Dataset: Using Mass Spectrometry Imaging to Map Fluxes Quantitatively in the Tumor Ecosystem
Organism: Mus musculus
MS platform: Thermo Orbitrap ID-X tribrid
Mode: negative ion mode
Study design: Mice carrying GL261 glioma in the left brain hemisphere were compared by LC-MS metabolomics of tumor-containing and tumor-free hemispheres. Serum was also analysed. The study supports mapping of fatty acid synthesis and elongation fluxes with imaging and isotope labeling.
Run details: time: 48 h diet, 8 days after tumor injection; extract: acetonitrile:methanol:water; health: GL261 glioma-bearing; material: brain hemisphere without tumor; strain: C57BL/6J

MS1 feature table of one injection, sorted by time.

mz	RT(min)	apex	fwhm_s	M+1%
351.311	9.81	3.1e3	18	-
154.947	9.81	2.8e3	55	-
114.934	9.81	2.4e3	21	-
193.026	9.81	2.3e3	45	-
403.832	9.81	1.9e3	19	-
118.927	9.81	1.9e3	14	-
100.926	9.81	1.8e3	18	-
192.911	9.81	1.8e3	23	-
115.040	9.81	1.7e3	62	-
329.093	9.84	1.1e4	10	-
95.980	9.84	8.9e3	43	-
328.089	9.84	8.5e3	10	-
302.052	9.84	8.1e3	10	8
166.054	9.84	7.9e3	33	-
93.019	9.84	5.9e3	66	-
173.494	9.84	5.0e3	10	-
326.082	9.84	4.8e3	10	-
325.079	9.84	2.9e3	10	-
116.035	9.84	2.0e3	41	-
482.845	9.84	1.8e3	58	-
320.062	9.88	1.9e4	10	10
330.096	9.88	9.5e3	10	-
496.027	9.88	8.1e3	10	-
331.099	9.88	7.0e3	12	-
105.936	9.88	6.8e3	8	-
327.086	9.88	6.2e3	10	-
505.058	9.88	5.0e3	8	-
157.123	9.88	4.8e3	10	-
88.988	9.88	4.3e3	17	-
507.063	9.88	3.7e3	8	-
107.934	9.88	3.7e3	27	-
311.082	9.88	3.7e3	10	-
506.061	9.88	3.5e3	10	-
504.054	9.88	3.5e3	12	-
310.079	9.88	3.4e3	10	-
312.085	9.88	3.0e3	10	-
503.050	9.88	3.0e3	10	-
80.965	9.88	2.7e3	54	-
502.047	9.88	2.2e3	12	-
129.019	9.88	2.1e3	49	-
309.075	9.88	2.0e3	10	-
196.926	9.88	1.9e3	10	-
313.088	9.88	1.9e3	8	-
324.076	9.88	1.7e3	8	-
125.900	9.91	3.0e3	17	-
172.958	9.91	2.9e3	58	-
87.003	9.91	2.2e3	10	-
162.982	9.91	2.1e3	60	-
126.905	9.94	1.4e4	244	-
133.014	9.94	9.2e3	31	-
192.023	9.94	2.2e3	43	-
327.840	9.94	1.8e3	39	-
746.816	9.97	2.1e3	29	-
97.041	9.97	1.8e3	41	-
89.024	10.00	1.2e4	12	-
234.920	10.00	7.8e3	68	-
173.495	10.00	5.4e3	51	-
212.913	10.00	4.1e3	66	-
274.877	10.00	2.0e3	27	-
157.949	10.04	6.3e3	33	-
158.950	10.04	6.2e3	17	-
138.935	10.04	5.9e3	29	-
96.960	10.04	5.4e3	23	-
100.986	10.04	5.3e3	6	-
179.056	10.04	2.2e3	21	-
648.819	10.04	1.9e3	35	-
83.025	10.07	6.4e3	19	-
88.988	10.07	4.6e3	8	-
196.976	10.07	4.5e3	12	-
130.087	10.07	3.7e3	127	-
102.056	10.07	3.3e3	14	-
142.051	10.07	1.9e3	25	-
350.914	10.13	1.6e4	16	-
76.969	10.13	8.2e3	25	-
134.047	10.13	4.5e3	51	-
125.900	10.13	3.7e3	21	-
608.884	10.13	3.4e3	37	-
434.833	10.13	2.5e3	94	-
116.035	10.13	2.3e3	16	-
351.924	10.17	4.2e3	157	-
560.838	10.17	3.5e3	54	-
194.030	10.17	3.2e3	23	-
666.857	10.17	2.2e3	56	-
162.982	10.17	2.2e3	20	-
118.918	10.17	1.9e3	51	-
96.970	10.20	6.3e3	16	-
173.496	10.20	5.1e3	8	-
230.914	10.20	3.3e3	96	-
117.019	10.20	2.1e3	51	-
326.846	10.20	1.9e3	10	-
100.986	10.23	6.6e3	14	-
121.041	10.23	4.2e3	31	-
87.003	10.23	3.0e3	21	-
179.056	10.23	2.1e3	8	-
87.009	10.26	5.6e3	19	-
99.926	10.26	4.0e3	29	-
726.795	10.26	3.2e3	49	-
118.999	10.26	2.6e3	12	-
77.970	10.26	2.5e3	25	-
116.072	10.26	2.1e3	43	-
